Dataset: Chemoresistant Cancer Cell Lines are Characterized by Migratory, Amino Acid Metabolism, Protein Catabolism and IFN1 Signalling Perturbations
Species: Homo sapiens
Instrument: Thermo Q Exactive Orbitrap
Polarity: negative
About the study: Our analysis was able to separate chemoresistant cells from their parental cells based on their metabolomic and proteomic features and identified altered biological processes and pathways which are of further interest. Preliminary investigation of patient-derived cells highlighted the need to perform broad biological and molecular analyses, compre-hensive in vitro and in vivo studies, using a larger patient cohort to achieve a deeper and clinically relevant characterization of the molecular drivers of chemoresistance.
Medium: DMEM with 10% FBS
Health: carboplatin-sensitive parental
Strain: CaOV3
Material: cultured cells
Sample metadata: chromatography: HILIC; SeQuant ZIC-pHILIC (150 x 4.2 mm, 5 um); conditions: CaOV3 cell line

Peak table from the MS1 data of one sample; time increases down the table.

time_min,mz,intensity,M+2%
9.89,233.0835,7.7e5,-
9.89,807.5407,6.3e5,-
9.90,116.8993,5.0e6,-
9.90,118.8967,1.5e6,-
9.90,585.2036,9.0e5,-
9.90,639.3777,8.7e5,-
9.92,89.0184,5.0e6,-
9.92,214.7976,1.3e6,-
9.92,98.9335,9.0e5,-
9.93,580.3705,2.6e6,-
9.93,455.7184,8.4e5,-
9.95,89.0155,4.7e6,-
9.95,87.0085,2.5e6,-
9.95,231.1234,1.2e6,-
9.95,114.0240,8.4e5,-
9.95,98.9666,7.2e5,-
9.95,128.0713,6.2e5,-
9.95,509.7731,6.0e5,-
9.96,89.0451,8.6e5,-
9.96,389.6913,6.9e5,-
9.96,238.7558,6.0e5,-
9.98,806.5379,1.1e6,-
9.99,212.7999,8.4e5,-
10.01,587.2008,1.1e6,-
10.01,286.9379,7.9e5,-
10.01,225.9448,6.9e5,-
10.02,115.0202,3.0e6,-
10.02,268.8876,2.4e6,-
10.02,403.7981,1.2e6,-
10.04,189.0461,2.4e6,-
10.04,325.8294,9.8e5,-
10.04,199.1702,8.4e5,-
10.04,128.7701,7.1e5,-
10.04,180.0662,6.8e5,-
10.05,364.7873,1.8e6,-
10.07,236.7586,3.0e6,-
10.07,221.7889,6.9e5,-
10.07,188.9202,6.2e5,-
10.08,266.8892,2.3e6,-
10.10,207.9673,1.4e6,-
10.10,407.7944,1.4e6,-
10.10,323.8317,6.1e5,-
10.10,330.9137,5.8e5,-
10.11,128.0125,1.2e6,-
10.11,284.9402,1.1e6,-
10.11,457.7165,8.9e5,-
10.11,430.0836,7.0e5,-
10.13,128.0193,4.8e6,-
10.13,422.8392,1.5e6,-
10.13,320.0026,1.4e6,-
10.15,390.1330,8.6e5,-
10.15,221.8113,7.4e5,-
10.15,322.0011,6.5e5,-
10.16,186.9225,1.1e6,-
10.16,162.0229,1.1e6,-
10.16,209.9656,5.8e5,-
10.18,420.8403,3.0e6,-
10.18,89.4500,6.3e5,-
10.19,89.0379,1.2e6,-
10.19,370.7814,6.5e5,-
10.21,180.8523,2.0e6,-
10.22,188.0607,5.1e6,-
10.22,179.9550,2.8e6,-
10.22,89.0021,1.4e6,-
10.22,273.9184,7.5e5,-
10.22,229.0827,7.0e5,-
10.24,227.0044,4.6e6,-
10.24,91.0398,3.9e6,-
10.24,128.0159,3.2e6,-
10.24,130.0762,2.4e6,-
10.24,228.9343,1.1e6,-
10.25,128.0537,4.5e6,-
10.25,146.0456,3.9e6,-
10.25,537.2879,2.1e6,-
10.25,536.2927,1.4e6,-
10.25,316.9181,1.1e6,-
10.25,229.9829,9.3e5,-
10.25,233.9782,8.3e5,-
10.25,450.0857,7.1e5,-
10.27,89.0124,4.9e6,-
10.27,320.0434,4.5e6,-
10.27,131.0845,1.4e6,-
10.27,210.0109,1.4e6,-
10.27,226.9368,1.2e6,-
10.27,227.9852,9.8e5,-
10.28,220.1185,2.7e6,-
10.28,412.1272,1.7e6,-
10.28,761.4574,1.5e6,-
10.30,137.1041,3.2e6,-
10.30,130.0773,3.0e6,-
10.30,219.0773,2.6e6,-
10.30,130.0789,2.0e6,-
10.30,130.1004,1.8e6,-
10.30,212.0173,9.8e5,-
10.30,184.8475,9.2e5,-
10.30,221.7889,8.2e5,-
10.31,261.1815,1.6e6,-
10.31,132.0913,1.4e6,-
10.31,321.0448,1.4e6,-
10.31,212.0076,8.9e5,-
10.33,418.8428,2.2e6,-
10.33,199.1335,8.2e5,-
10.34,211.9963,2.0e6,-
10.34,318.9158,1.8e6,-
10.34,130.0684,1.6e6,-
10.34,89.4503,1.5e6,-
10.34,182.8496,1.5e6,-
10.34,88.6003,1.4e6,-
10.34,221.8110,9.7e5,-
10.34,362.0854,8.2e5,-
10.34,188.9203,7.7e5,-
10.36,301.0438,1.9e6,-
10.36,188.8971,7.6e5,-
10.37,535.2891,4.9e6,-
10.39,87.0085,3.5e6,-
10.39,394.0571,1.8e6,-
10.39,187.0715,9.7e5,-
10.39,159.0661,8.9e5,-
10.40,291.1809,1.6e6,-
10.42,381.6993,1.8e6,-
10.42,168.9564,9.8e5,-
10.43,279.8508,2.9e6,-
10.43,333.9067,1.2e6,-
10.45,366.7854,3.3e6,-
10.45,368.7832,2.2e6,-
10.45,128.0715,1.4e6,-
10.45,240.9776,9.9e5,-
10.46,89.0019,1.8e6,-
10.46,235.0390,1.5e6,-
10.46,112.9854,1.3e6,-
10.49,390.1334,1.4e6,-
10.49,89.0034,1.3e6,-
10.51,439.1378,4.7e6,-
10.51,376.1413,1.6e6,-
10.51,92.0673,1.2e6,-
10.51,461.1203,1.1e6,-
10.52,403.7982,3.5e6,-
10.54,127.3060,2.4e6,-
10.54,128.7704,2.3e6,-
10.55,339.1221,3.4e6,-
10.57,176.0558,1.5e6,-
10.57,494.7286,1.4e6,-
10.57,386.1306,1.2e6,-
10.57,806.5371,1.1e6,-
10.58,318.8614,4.8e6,-
10.58,127.9985,4.5e6,-
10.58,216.9675,1.8e6,-
10.58,440.1424,1.6e6,-
10.58,372.1039,1.3e6,-
10.58,90.0302,1.3e6,-
10.58,218.9658,1.2e6,-
10.60,173.0566,1.7e6,-
10.60,581.3740,1.6e6,-
10.60,401.6633,1.4e6,-
10.61,407.7942,3.4e6,-
10.61,128.0731,3.4e6,-
10.61,302.0989,1.5e6,-
10.61,152.0015,1.0e6,-
10.61,303.7648,1.0e6,-
10.63,199.1336,1.2e6,-
10.64,580.3706,3.8e6,-
10.64,187.0719,3.0e6,-
10.66,236.7583,1.3e6,-
10.67,408.1693,1.8e6,-
10.69,256.2360,1.4e6,-
10.70,89.0338,2.2e6,-
10.70,128.0748,2.0e6,-
10.72,128.0602,2.2e6,-
10.72,130.0674,2.1e6,-
10.73,128.0111,2.6e6,-
10.73,279.1275,1.8e6,-
10.73,128.0046,1.2e6,-
10.73,221.8112,9.6e5,-
10.73,129.0275,7.8e5,-
10.75,178.0714,2.7e6,-
10.75,130.0708,1.9e6,-
10.75,317.8666,1.1e6,-
10.76,127.9965,2.8e6,-
10.76,130.1037,2.4e6,-
10.76,283.2638,2.2e6,-
10.76,131.0845,1.7e6,-
10.76,452.0829,6.7e5,-
10.78,225.0063,4.7e6,-
10.78,256.0933,1.3e6,-
10.78,240.0483,9.9e5,-
10.78,115.0396,9.1e5,-
10.79,245.1139,4.1e6,-
10.79,320.0026,2.1e6,-
10.79,227.0046,2.0e6,-
10.79,316.9181,1.8e6,-
10.79,305.9006,1.3e6,-
10.81,259.1295,1.5e6,-
10.81,322.0007,1.0e6,-
10.81,450.0855,9.3e5,-
10.81,177.9569,7.8e5,-
10.82,130.0789,2.6e6,-
10.82,137.1040,2.2e6,-
10.82,199.1703,8.5e5,-
10.84,318.9159,1.7e6,-
10.84,176.0717,1.4e6,-
10.84,261.1813,1.4e6,-
10.84,127.3028,1.3e6,-
10.84,207.9673,1.3e6,-
10.84,173.0565,1.0e6,-
10.84,128.7737,9.8e5,-
10.84,210.0107,7.1e5,-
10.85,127.9991,1.9e6,-
10.85,94.9804,1.6e6,-
10.85,112.9854,1.0e6,-
10.85,278.7966,7.4e5,-
10.87,229.9285,3.3e6,-
10.87,430.0838,2.5e6,-
10.87,494.1775,1.7e6,-
10.87,362.1199,6.9e5,-
10.88,198.8646,8.0e5,-
10.90,103.0147,3.1e6,-
10.90,187.0720,2.5e6,-
10.90,155.0097,7.2e5,-
10.90,121.0405,5.8e5,-
10.91,234.7610,4.2e6,-
10.91,275.0880,3.0e6,-
10.91,212.0172,2.7e6,-
10.91,138.8596,1.4e6,-
10.91,276.7985,1.3e6,-
10.91,128.0712,1.1e6,-
10.91,581.1072,9.1e5,-
10.91,206.8353,6.3e5,-
10.93,230.7657,4.3e6,-
10.93,318.7235,8.6e5,-
10.94,365.1344,5.1e6,-
10.94,337.0096,8.5e5,-
10.96,187.8659,2.0e6,-
10.96,243.9440,1.8e6,-
10.96,236.7585,1.7e6,-
10.96,274.8005,1.1e6,-
10.96,118.8968,8.7e5,-
10.96,301.0410,7.3e5,-
10.97,294.1189,1.6e6,-
10.99,401.6630,2.1e6,-
10.99,116.0351,1.9e6,-
10.99,366.1380,1.0e6,-
11.00,403.6607,2.0e6,-
11.00,585.2028,1.3e6,106
11.00,405.6584,1.2e6,-
11.00,399.6649,1.0e6,-
11.00,190.0094,8.8e5,-
11.00,89.0341,8.1e5,-
11.00,389.6909,7.1e5,-
11.00,589.1990,6.0e5,-
11.03,381.6990,3.7e6,-
11.03,470.6316,9.1e5,-
11.05,165.0765,4.0e6,-
11.05,225.1604,3.4e6,-
11.05,472.6293,1.9e6,-
11.06,131.0095,1.5e6,-
11.08,126.0194,2.6e6,-
11.08,119.0347,2.2e6,-
11.08,515.3270,8.6e5,-
11.08,293.1755,6.3e5,-
11.08,314.1269,6.3e5,-
11.08,234.9336,6.1e5,-
11.09,166.0539,3.9e6,-
11.09,303.7648,1.8e6,-
11.09,739.4962,1.4e6,-
11.09,163.0610,6.0e5,-
11.11,245.9417,2.8e6,-
11.11,371.2179,2.7e6,-
11.11,158.0819,1.2e6,-
11.12,247.9393,2.2e6,-
11.12,137.0354,1.7e6,-
11.12,232.0257,1.1e6,-
11.12,297.0942,9.1e5,-
11.12,336.8722,7.1e5,-
11.14,188.0360,1.7e6,-
11.14,319.0763,1.3e6,-
11.14,677.4952,8.7e5,-
11.14,171.0660,6.9e5,-
11.15,740.4945,1.6e6,-
11.15,256.0937,1.4e6,-
11.15,154.0570,9.3e5,-
11.15,600.3797,8.8e5,-
11.17,451.3278,3.4e6,8
11.17,514.3244,3.2e6,-
11.17,513.3282,2.9e6,-
11.17,285.7990,1.3e6,-
11.17,239.0589,1.2e6,-
11.17,301.7668,1.1e6,-
11.17,369.1325,8.8e5,-
11.17,287.7971,6.0e5,-
11.19,227.9762,9.3e5,-
11.19,283.8008,9.2e5,-
11.20,713.4728,6.8e5,-
11.22,259.1294,1.0e6,-
11.22,89.0186,1.0e6,-
11.22,374.1148,7.3e5,-
11.23,487.3046,1.4e6,51
11.23,476.6254,1.2e6,-
11.23,784.1487,5.8e5,-
11.25,192.0332,8.1e5,-
11.25,226.1638,6.2e5,-
11.26,598.3841,6.5e5,-
11.28,387.6928,2.6e6,-
11.28,474.6276,2.0e6,-
11.28,293.1141,1.1e6,-
11.28,597.3861,7.7e5,-
11.29,159.0658,9.5e5,-
11.31,168.0274,6.1e5,-
11.31,203.0980,5.8e5,-
11.32,429.1534,2.5e6,-
11.32,145.0728,1.7e6,-
11.32,145.0234,8.4e5,-
11.34,407.1715,3.0e6,-
11.34,216.1132,2.8e6,-
11.34,405.6586,1.4e6,-
11.34,367.1349,1.3e6,-
11.34,451.1357,8.9e5,-
11.35,116.0502,1.4e6,-
11.35,287.0646,8.9e5,-
11.35,318.7234,7.1e5,-
11.37,98.0245,6.8e5,-
11.40,316.7258,3.7e6,-
11.40,265.0566,2.6e6,-
11.40,401.6628,2.5e6,-
11.40,403.6607,2.3e6,-
11.40,145.0760,1.9e6,-
11.40,183.1388,1.2e6,-
11.40,399.6649,1.2e6,-
11.40,585.2030,8.0e5,-
11.40,371.1219,7.9e5,-
11.40,490.5963,6.0e5,-
11.41,366.1400,1.9e6,-
11.43,226.0676,1.6e6,-
11.44,331.0280,1.4e6,-
11.46,89.0333,6.4e5,-
11.47,222.0980,8.8e5,-
11.47,492.5935,6.3e5,-
11.49,145.0184,7.7e5,-
11.49,187.0970,7.3e5,-
11.49,212.7999,6.0e5,-
11.53,298.7602,4.7e6,-
11.53,236.7587,2.8e6,-
11.53,138.8598,1.1e6,-
11.53,214.7973,8.8e5,-
11.55,203.8239,6.6e5,-
11.58,119.0348,1.3e6,-
11.58,305.7628,1.2e6,-
11.61,89.0345,7.0e5,-
11.62,250.9219,1.5e6,-
11.64,248.9241,1.9e6,-
11.64,364.9807,6.8e5,-
11.65,511.7445,1.3e6,-
11.65,212.9998,7.1e5,-
11.67,146.0822,3.0e6,-
11.67,145.0905,1.4e6,-
11.68,124.9909,9.7e5,-
11.68,91.0398,6.8e5,-
11.71,173.0070,1.2e6,-
11.71,145.0832,1.2e6,-
11.73,145.0984,1.9e6,-
11.73,145.9352,1.1e6,-
11.73,337.8746,6.4e5,-
11.74,426.8078,1.1e6,-
11.76,514.3241,3.9e6,-
11.76,116.9344,9.0e5,-
11.76,101.0557,8.5e5,-
11.76,300.7579,7.7e5,-
11.77,180.0336,9.4e5,-
11.77,92.0674,8.4e5,-
11.81,422.8114,4.7e6,-
11.81,145.0955,3.6e6,-
11.81,420.8137,3.3e6,-
11.81,246.9439,1.5e6,-
11.81,146.9651,1.3e6,-
11.81,322.9153,9.0e5,-
11.82,144.1685,1.8e6,-
11.82,176.0717,9.3e5,-
11.84,243.0618,3.3e6,-
11.85,357.0537,1.3e6,-
11.85,513.7421,1.3e6,-
11.87,424.8096,3.7e6,-
11.87,297.9033,1.3e6,-
11.88,335.8766,4.5e6,-
11.88,207.0505,2.2e6,-
11.88,337.8746,1.0e6,-
11.90,230.0363,1.6e6,-
11.91,144.1711,4.8e6,-
11.91,145.9381,4.6e6,-
11.93,127.0400,3.9e6,-
11.93,335.0717,3.1e6,-
11.93,291.1080,2.5e6,-
11.93,164.0708,1.2e6,-
11.94,146.0655,1.9e6,-
11.94,378.9606,1.8e6,-
11.96,233.9828,1.5e6,-
11.97,312.9890,3.4e6,-
11.99,587.2013,1.6e6,-
11.99,515.3278,1.3e6,-
12.00,257.0638,1.4e6,-
12.00,356.9781,1.0e6,-
12.02,251.0146,2.7e6,-
